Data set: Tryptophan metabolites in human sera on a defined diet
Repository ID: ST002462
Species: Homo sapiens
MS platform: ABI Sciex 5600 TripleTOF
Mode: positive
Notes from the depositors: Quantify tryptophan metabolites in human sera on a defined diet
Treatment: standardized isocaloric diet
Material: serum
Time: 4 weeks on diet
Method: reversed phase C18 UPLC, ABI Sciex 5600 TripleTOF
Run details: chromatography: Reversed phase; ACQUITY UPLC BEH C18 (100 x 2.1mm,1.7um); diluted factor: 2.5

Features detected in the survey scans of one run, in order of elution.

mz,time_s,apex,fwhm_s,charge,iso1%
199.124,596,3.7e2,9,-,-
123.065,596,2.4e2,44,-,-
110.970,596,1.9e2,14,-,-
116.984,596,1.3e2,11,-,-
155.018,596,1.2e2,69,-,-
281.168,596,1.1e2,28,-,-
157.138,598,7.0e2,16,-,-
135.092,598,5.7e2,9,-,-
97.108,598,5.2e2,9,-,-
331.248,598,4.6e2,21,-,-
267.188,598,2.9e2,30,-,-
143.120,598,1.5e2,23,-,-
53.847,598,1.2e2,46,-,-
373.268,598,1.0e2,18,-,-
364.252,598,7.7e1,18,-,-
115.087,598,6.3e1,23,-,-
68.998,598,6.0e1,41,-,-
107.094,600,4.5e2,9,-,-
241.101,600,3.2e2,9,-,-
145.968,600,2.3e2,28,-,-
153.038,600,1.2e2,14,-,-
108.972,600,1.1e2,18,-,-
189.147,600,7.3e1,18,-,-
315.217,603,7.0e2,18,-,-
355.216,603,6.9e2,18,-,-
207.124,603,6.8e2,9,-,-
163.128,603,4.0e2,14,-,-
109.110,603,3.6e2,9,-,-
161.112,603,3.3e2,18,-,-
341.199,603,2.3e2,14,-,-
133.113,603,1.6e2,57,-,-
167.052,603,1.5e2,7,-,-
105.079,603,6.6e1,34,-,-
120.092,603,5.7e1,23,-,-
96.052,603,5.3e1,18,-,-
197.138,605,2.1e2,14,-,-
123.128,605,1.1e2,25,-,-
99.957,605,8.3e1,32,-,-
329.234,607,3.8e2,14,-,-
131.980,607,9.1e1,55,-,-
175.057,607,7.3e1,23,-,-
340.287,610,5.6e2,9,-,-
383.253,610,3.6e2,23,-,-
227.154,610,1.7e2,60,-,-
194.138,610,1.6e2,57,-,-
128.982,610,1.3e2,83,-,-
167.934,610,1.2e2,60,-,-
102.100,610,1.0e2,34,-,-
101.972,610,9.9e1,51,-,-
230.127,610,8.2e1,14,-,-
102.963,610,7.3e1,11,-,-
315.254,612,4.9e2,7,-,-
355.251,612,4.3e2,23,-,-
297.240,612,3.8e2,18,-,-
383.339,612,3.6e2,25,-,-
56.053,612,2.7e2,21,-,-
224.154,612,1.3e2,16,-,-
251.191,612,1.1e2,32,-,-
87.947,612,8.7e1,46,-,-
110.018,612,8.2e1,48,-,-
145.063,612,7.0e1,18,-,-
375.281,614,6.8e2,7,-,-
366.271,614,6.3e2,9,-,-
297.166,614,5.6e2,14,-,-
143.972,614,5.0e2,16,-,-
113.973,614,4.8e2,46,-,-
239.116,614,4.1e2,23,-,-
299.236,614,3.8e2,12,-,-
190.953,614,3.4e2,78,-,-
310.274,614,3.3e2,16,-,-
193.143,614,3.2e2,30,-,-
441.261,614,3.0e2,14,-,-
236.966,614,2.9e2,64,-,-
355.154,614,2.7e2,18,-,-
373.208,614,2.6e2,14,-,-
368.287,614,2.6e2,28,-,-
353.241,614,2.4e2,21,-,-
97.962,614,2.4e2,55,-,-
209.103,614,2.3e2,14,-,-
188.076,614,2.1e2,30,-,-
413.267,614,2.1e2,14,-,-
169.103,614,1.9e2,39,-,-
321.169,614,1.8e2,9,-,-
125.976,614,1.7e2,94,-,-
225.283,614,1.5e2,21,-,-
144.117,614,1.5e2,14,-,-
126.067,614,1.5e2,18,-,-
132.077,614,1.5e2,41,-,-
104.018,614,1.4e2,34,-,-
337.163,614,1.4e2,18,-,-
323.185,614,1.4e2,37,-,-
144.010,614,1.4e2,18,-,-
181.103,614,1.4e2,55,-,-
230.173,614,1.4e2,14,-,-
129.101,614,1.3e2,11,-,-
225.137,614,1.2e2,14,-,-
234.008,614,1.2e2,44,-,-
186.005,614,1.1e2,18,-,-
222.172,614,9.6e1,18,-,-
100.084,614,8.4e1,53,-,-
267.150,614,7.0e1,14,-,-
133.943,614,6.7e1,37,-,-
86.103,614,6.0e1,11,-,-
131.130,614,5.9e1,23,-,-
255.188,616,7.6e2,16,-,-
114.101,616,2.2e2,120,-,-
220.205,616,1.9e2,103,-,-
336.170,616,1.5e2,37,-,-
183.158,616,1.4e2,25,-,-
67.033,616,1.1e2,18,-,-
185.114,616,1.0e2,28,-,-
137.109,616,7.5e1,21,-,-
52.021,616,6.5e1,23,-,-
140.002,616,6.3e1,28,-,-
151.090,619,6.0e2,16,-,-
205.108,619,5.6e2,18,1,15
207.124,619,5.1e2,16,-,-
107.096,619,4.9e2,16,-,-
80.055,619,4.8e2,30,-,-
108.090,619,4.5e2,34,-,-
352.354,619,4.4e2,39,-,-
300.182,619,4.1e2,18,-,-
292.262,619,4.0e2,12,-,-
100.965,619,4.0e2,94,-,-
241.280,619,3.7e2,14,-,-
208.967,619,3.4e2,48,-,-
90.515,619,3.4e2,9,-,-
130.062,619,3.1e2,37,-,-
111.053,619,2.9e2,7,-,-
136.125,619,2.7e2,12,-,-
129.080,619,2.7e2,14,-,-
123.092,619,2.6e2,25,-,-
165.144,619,2.0e2,18,-,-
147.129,619,1.9e2,39,-,-
94.072,619,1.9e2,21,-,-
74.065,619,1.5e2,28,-,-
273.200,621,6.8e2,21,-,-
276.264,621,4.5e2,28,-,-
221.141,621,4.4e2,12,-,-
373.266,621,3.0e2,14,-,-
319.191,621,2.6e2,9,-,-
223.123,621,1.7e2,14,-,-
326.120,621,1.7e2,16,-,-
129.066,623,2.4e2,14,-,-
253.208,623,1.2e2,69,-,-
175.995,623,7.8e1,28,-,-
179.162,626,6.1e2,11,-,-
265.173,626,4.8e2,18,-,-
161.148,626,3.2e2,11,-,-
335.278,626,2.8e2,25,-,-
275.157,626,2.2e2,21,-,-
431.222,626,1.2e2,18,-,-
247.161,628,4.6e2,16,-,-
127.087,628,7.4e1,21,-,-
309.203,630,5.1e2,9,-,-
381.233,633,3.5e2,14,-,-
301.177,633,2.3e2,23,-,-
149.107,633,1.9e2,16,-,-
123.110,633,1.7e2,16,-,-
138.992,633,1.5e2,14,-,-
241.170,633,1.4e2,14,-,-
351.220,633,1.2e2,41,-,-
401.262,633,1.1e2,18,-,-
165.107,633,1.1e2,16,-,-
268.134,633,1.1e2,18,-,-
130.098,633,7.4e1,55,-,-
395.217,635,1.9e2,18,-,-
191.126,635,9.6e1,60,-,-
377.206,637,3.9e2,30,1,27
299.174,637,2.8e2,30,-,-
235.196,637,2.8e2,16,-,-
269.165,637,2.6e2,14,-,-
351.276,637,2.6e2,37,-,-
339.306,637,2.5e2,14,-,-
305.193,637,2.4e2,18,-,-
151.127,637,2.3e2,23,-,-
199.117,637,2.3e2,34,-,-
153.143,637,1.5e2,12,-,-
209.178,637,1.4e2,30,-,-
224.093,637,1.3e2,28,-,-
425.268,637,1.3e2,16,-,-
249.138,637,1.3e2,23,-,-
391.332,639,6.5e2,12,-,-
431.281,639,4.8e2,14,-,-
348.256,639,2.6e2,18,-,-
413.317,639,2.3e2,53,-,-
364.253,639,2.2e2,28,-,-
344.285,639,2.1e2,16,-,-
311.184,639,1.3e2,16,-,-
309.242,639,1.2e2,12,-,-
395.380,639,1.1e2,18,-,-
171.163,639,1.0e2,16,-,-
366.269,644,4.8e2,16,-,-
248.190,644,3.2e2,18,-,-
261.141,646,5.1e2,14,-,-
267.151,646,1.1e2,30,-,-
107.094,649,7.3e2,14,-,-
153.105,649,6.8e2,9,-,-
135.093,649,5.9e2,9,-,-
137.107,651,5.6e1,28,-,-
322.209,653,1.1e2,34,-,-
395.217,656,2.9e2,16,-,-
308.256,656,2.9e2,30,-,-
195.158,656,2.3e2,18,-,-
382.271,656,2.3e2,21,-,-
371.360,656,2.1e2,94,-,-
225.174,656,1.3e2,34,-,-
157.982,656,1.3e2,25,-,-
211.156,656,1.1e2,12,-,-
214.204,656,1.1e2,48,-,-
179.125,656,1.1e2,48,-,-
271.296,656,9.8e1,25,-,-
329.235,658,5.7e2,14,-,-
113.973,658,3.1e2,25,-,-
94.973,658,1.6e2,28,-,-
225.137,658,1.2e2,18,-,-
172.995,658,1.2e2,23,-,-
243.911,658,1.2e2,18,-,-
169.139,658,1.1e2,46,-,-
110.070,658,8.1e1,23,-,-
366.269,660,6.2e2,12,-,-
373.265,660,3.8e2,16,-,-
61.043,660,2.8e2,30,-,-
367.343,660,2.7e2,32,-,-
236.966,660,1.7e2,37,-,-
241.135,660,1.4e2,12,-,-
339.309,660,1.4e2,18,-,-
368.346,660,1.2e2,18,-,-
235.121,660,7.0e1,16,-,-
315.212,662,7.7e2,23,-,-
117.945,662,7.2e2,30,-,-
427.248,662,7.2e2,11,-,-
381.324,662,6.0e2,14,-,-
115.974,662,5.7e2,28,-,-
227.153,662,5.7e2,14,-,-
173.097,662,5.5e2,18,-,-
345.266,662,5.1e2,18,-,-
141.004,662,5.0e2,11,-,-
387.285,662,4.9e2,23,-,-
279.126,662,4.6e2,16,-,-
135.129,662,4.5e2,14,-,-
399.249,662,4.4e2,14,-,-
150.142,662,4.4e2,14,-,-
121.110,662,4.3e2,18,-,-
118.097,662,3.9e2,32,-,-
124.098,662,3.7e2,28,-,-
136.074,662,3.2e2,34,-,-
277.173,662,3.2e2,34,-,-
195.121,662,3.1e2,14,-,-
113.045,662,3.1e2,14,-,-
186.975,662,3.0e2,21,-,-
327.117,662,3.0e2,18,-,-
123.094,662,2.8e2,11,-,-
130.062,662,2.7e2,30,-,-
155.094,662,2.4e2,11,-,-
239.264,662,2.4e2,18,-,-
122.975,662,2.3e2,25,-,-
265.211,662,2.3e2,16,-,-
391.223,662,2.2e2,23,-,-
114.981,662,2.1e2,39,-,-
111.090,662,2.1e2,16,-,-
140.105,662,2.0e2,18,-,-
136.126,662,1.9e2,30,-,-
85.946,662,1.8e2,21,-,-
255.150,662,1.8e2,11,-,-
309.168,662,1.7e2,23,-,-
393.344,662,1.7e2,28,-,-
171.096,662,1.6e2,21,-,-
439.248,662,1.5e2,16,-,-
165.107,662,1.4e2,30,-,-
274.305,662,1.4e2,18,-,-
94.072,662,1.3e2,21,-,-
181.141,662,1.1e2,30,-,-
153.142,665,4.5e2,11,-,-
320.282,665,4.1e2,11,-,-
55.011,665,2.9e2,39,-,-
324.218,665,2.8e2,23,-,-
305.195,665,2.4e2,34,-,-
71.934,665,2.0e2,21,-,-
55.937,665,1.8e2,32,-,-
249.176,665,1.7e2,18,-,-
163.128,665,1.4e2,23,-,-
371.145,665,1.4e2,28,-,-
72.942,665,1.4e2,34,-,-
70.996,665,1.2e2,39,-,-
84.051,665,1.1e2,30,-,-
149.107,665,1.1e2,41,-,-
158.018,665,9.1e1,30,-,-
102.100,665,8.3e1,18,-,-
85.001,665,7.9e1,23,-,-
97.072,665,7.4e1,21,-,-
89.947,667,6.2e2,28,-,-
332.319,667,4.7e2,28,-,-
278.279,667,4.5e2,14,-,-
392.335,667,4.3e2,18,-,-
220.136,667,3.6e2,23,-,-
203.074,667,2.3e2,21,-,-
185.135,669,3.5e2,21,-,-
300.180,669,2.8e2,44,-,-
97.962,669,1.9e2,30,-,-
293.171,669,1.9e2,23,-,-
240.223,669,1.6e2,14,-,-
156.981,669,1.3e2,30,-,-
56.968,669,1.2e2,74,-,-
309.242,669,1.1e2,21,-,-
100.965,672,4.2e2,23,-,-
235.196,672,3.9e2,21,-,-
261.178,672,3.8e2,14,-,-
138.992,672,3.7e2,18,-,-
84.966,672,3.5e2,23,-,-
237.175,672,3.3e2,23,-,-
261.157,672,3.1e2,14,-,-
144.078,672,2.7e2,18,-,-
125.976,672,2.4e2,14,-,-
103.963,672,2.2e2,11,-,-
132.077,672,2.0e2,9,-,-
129.065,672,1.9e2,18,-,-
109.110,672,1.9e2,28,-,-
140.082,672,1.9e2,55,-,-
155.123,672,1.9e2,41,-,-
127.051,672,1.8e2,28,-,-
187.079,672,1.5e2,28,-,-
115.102,672,1.4e2,18,-,-
270.311,672,1.3e2,154,-,-
102.021,672,1.3e2,9,-,-
151.090,672,1.1e2,11,-,-
147.129,672,1.0e2,32,-,-
109.075,672,9.0e1,23,-,-
326.271,674,2.5e2,32,-,-
299.219,674,2.5e2,9,-,-
367.217,674,1.2e2,46,-,-
380.324,674,1.1e2,44,-,-
167.054,674,1.0e2,14,-,-
155.018,674,8.1e1,18,-,-
123.109,674,7.4e1,23,-,-
213.172,676,7.2e2,14,-,-
253.169,676,4.0e2,9,-,-
149.148,676,2.3e2,11,-,-
353.236,679,6.3e2,23,-,-
207.160,679,4.8e2,14,-,-
265.172,679,4.3e2,14,-,-
352.353,679,2.0e2,55,-,-
183.124,679,1.5e2,39,-,-
61.011,679,1.1e2,41,-,-
151.127,679,9.6e1,23,-,-
230.171,679,9.3e1,23,-,-
222.175,679,7.8e1,18,-,-
448.360,681,4.8e2,14,-,-
412.335,681,3.7e2,16,-,-
234.123,681,1.8e2,14,-,-
145.968,681,9.9e1,18,-,-
263.158,681,8.9e1,9,-,-
239.152,683,7.6e2,7,-,-
343.251,683,5.7e2,16,-,-
355.307,683,5.6e2,14,-,-
335.278,683,3.2e2,23,-,-
287.220,683,2.1e2,30,-,-
241.140,683,1.1e2,32,-,-
455.283,685,6.9e2,9,-,-
348.257,685,5.0e2,25,-,-
349.258,685,2.6e2,18,-,-
227.155,685,1.2e2,14,-,-
291.192,685,1.2e2,28,-,-
307.187,685,1.1e2,21,-,-
258.127,685,9.1e1,23,-,-
214.113,688,1.9e2,7,-,-
411.346,688,1.9e2,14,-,-
397.272,688,1.7e2,21,-,-
416.266,688,1.6e2,18,-,-
350.298,688,1.2e2,21,-,-
295.278,688,1.1e2,18,-,-
367.340,688,1.1e2,14,-,-
269.206,690,3.4e2,30,-,-
427.285,692,6.7e2,12,-,-
419.281,692,6.5e2,9,-,-
387.283,692,4.8e2,18,-,-
433.331,692,4.4e2,23,-,-
278.205,692,3.3e2,16,-,-
464.340,692,3.2e2,14,1,36
315.218,692,1.8e2,12,-,-
381.236,692,1.6e2,37,-,-
382.329,692,1.1e2,16,-,-
332.259,695,6.8e2,21,-,-
473.334,695,2.6e2,14,-,-
390.304,695,1.5e2,18,-,-
377.244,695,6.8e1,32,-,-
353.323,697,5.1e2,18,-,-
383.289,697,2.1e2,18,-,-
359.248,697,1.8e2,28,-,-
67.033,697,1.7e2,21,-,-
273.203,697,1.2e2,14,-,-
393.266,697,1.1e2,14,-,-
52.021,697,8.6e1,16,-,-
363.121,697,8.6e1,23,-,-
263.191,697,8.0e1,23,-,-
392.331,699,5.5e2,16,-,-
323.221,699,4.5e2,12,-,-
453.265,699,2.3e2,32,-,-
489.362,699,1.6e2,14,-,-
339.307,699,1.2e2,25,-,-
